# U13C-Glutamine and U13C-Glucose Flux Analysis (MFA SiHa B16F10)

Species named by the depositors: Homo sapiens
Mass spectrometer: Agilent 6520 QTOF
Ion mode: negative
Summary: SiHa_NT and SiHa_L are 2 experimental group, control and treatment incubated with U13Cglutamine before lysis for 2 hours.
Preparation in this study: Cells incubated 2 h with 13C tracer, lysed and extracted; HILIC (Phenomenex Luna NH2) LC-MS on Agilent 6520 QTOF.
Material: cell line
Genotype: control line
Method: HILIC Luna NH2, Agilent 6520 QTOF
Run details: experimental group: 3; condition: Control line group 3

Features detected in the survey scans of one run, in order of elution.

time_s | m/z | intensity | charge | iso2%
501 | 521.108 | 1.3e3 | 1 | -
502 | 177.039 | 1.1e3 | - | -
503 | 801.547 | 2.8e3 | - | -
504 | 215.037 | 1.4e3 | - | -
504 | 183.961 | 1.3e3 | - | -
505 | 120.040 | 1.4e3 | - | -
505 | 684.598 | 1.2e3 | - | -
505 | 368.241 | 1.0e3 | - | -
506 | 208.068 | 1.4e3 | - | -
508 | 288.065 | 1.8e3 | - | -
508 | 347.092 | 1.5e3 | - | -
508 | 330.103 | 1.2e3 | - | -
508 | 312.907 | 1.1e3 | - | -
509 | 822.565 | 1.6e3 | - | -
510 | 125.001 | 2.2e3 | - | -
510 | 289.062 | 1.2e3 | - | -
511 | 802.561 | 1.2e3 | - | -
512 | 208.933 | 2.3e3 | - | -
512 | 329.094 | 1.9e3 | - | -
512 | 372.148 | 9.9e2 | - | -
513 | 637.207 | 1.7e3 | - | -
513 | 215.031 | 1.7e3 | - | -
513 | 332.087 | 1.3e3 | - | -
514 | 577.497 | 2.1e3 | - | -
514 | 391.119 | 1.4e3 | - | -
514 | 752.545 | 1.1e3 | - | -
515 | 368.246 | 1.2e3 | - | -
516 | 234.079 | 1.3e3 | - | -
516 | 316.064 | 1.1e3 | - | -
517 | 331.098 | 1.5e3 | - | -
517 | 211.072 | 1.0e3 | - | -
518 | 332.091 | 1.2e3 | - | -
519 | 635.208 | 2.6e3 | - | -
519 | 120.042 | 1.2e3 | - | -
519 | 730.540 | 1.1e3 | - | -
520 | 519.110 | 1.9e3 | - | -
520 | 777.558 | 1.7e3 | - | -
522 | 128.035 | 1.4e3 | - | -
524 | 778.574 | 1.7e3 | - | -
524 | 372.143 | 1.3e3 | - | -
526 | 176.039 | 1.9e3 | - | -
527 | 176.007 | 2.0e3 | - | -
527 | 178.043 | 1.8e3 | - | -
527 | 636.210 | 1.5e3 | - | -
527 | 521.109 | 1.2e3 | - | -
528 | 702.533 | 2.1e3 | - | -
528 | 822.573 | 1.5e3 | - | -
528 | 220.053 | 1.0e3 | - | -
529 | 203.021 | 1.3e3 | - | -
529 | 797.553 | 1.2e3 | - | -
530 | 288.066 | 2.1e3 | - | -
530 | 390.127 | 1.1e3 | - | -
532 | 204.064 | 1.4e3 | - | -
532 | 684.594 | 1.1e3 | 1 | -
533 | 339.033 | 2.0e3 | - | -
534 | 368.241 | 1.3e3 | - | -
534 | 372.138 | 1.3e3 | - | -
534 | 520.112 | 9.9e2 | - | -
535 | 306.068 | 1.1e3 | - | -
536 | 288.065 | 2.8e3 | - | -
536 | 346.089 | 1.1e3 | - | -
537 | 327.028 | 2.7e3 | 1 | -
538 | 245.091 | 1.8e3 | - | -
538 | 405.150 | 1.7e3 | - | -
538 | 262.059 | 1.1e3 | - | -
539 | 275.050 | 1.0e3 | - | -
540 | 120.044 | 1.1e3 | - | -
541 | 271.149 | 1.2e3 | - | -
542 | 444.133 | 1.9e3 | - | -
542 | 793.591 | 1.5e3 | - | -
542 | 279.037 | 1.2e3 | - | -
542 | 326.034 | 1.2e3 | - | -
543 | 304.061 | 2.4e3 | - | -
543 | 234.077 | 1.9e3 | - | -
543 | 316.060 | 1.5e3 | - | -
543 | 782.562 | 1.5e3 | 1 | -
546 | 263.048 | 2.5e3 | - | -
546 | 276.048 | 2.0e3 | - | -
546 | 810.551 | 1.3e3 | - | -
546 | 271.152 | 1.0e3 | - | -
547 | 327.028 | 2.4e3 | - | -
547 | 316.063 | 1.5e3 | - | -
548 | 346.086 | 1.2e3 | - | -
548 | 333.095 | 1.1e3 | - | -
549 | 795.553 | 2.1e3 | - | -
549 | 255.095 | 1.9e3 | - | -
549 | 796.568 | 1.8e3 | - | -
549 | 228.062 | 1.5e3 | - | -
549 | 309.086 | 1.1e3 | - | -
550 | 218.083 | 1.8e3 | - | -
550 | 827.561 | 1.6e3 | - | -
550 | 372.144 | 1.5e3 | - | -
550 | 220.054 | 1.3e3 | - | -
550 | 217.065 | 1.3e3 | - | -
550 | 260.915 | 1.2e3 | - | -
550 | 227.198 | 1.2e3 | - | -
551 | 215.030 | 2.6e3 | - | -
551 | 391.121 | 1.4e3 | - | -
551 | 314.901 | 1.3e3 | - | -
551 | 373.124 | 1.2e3 | - | -
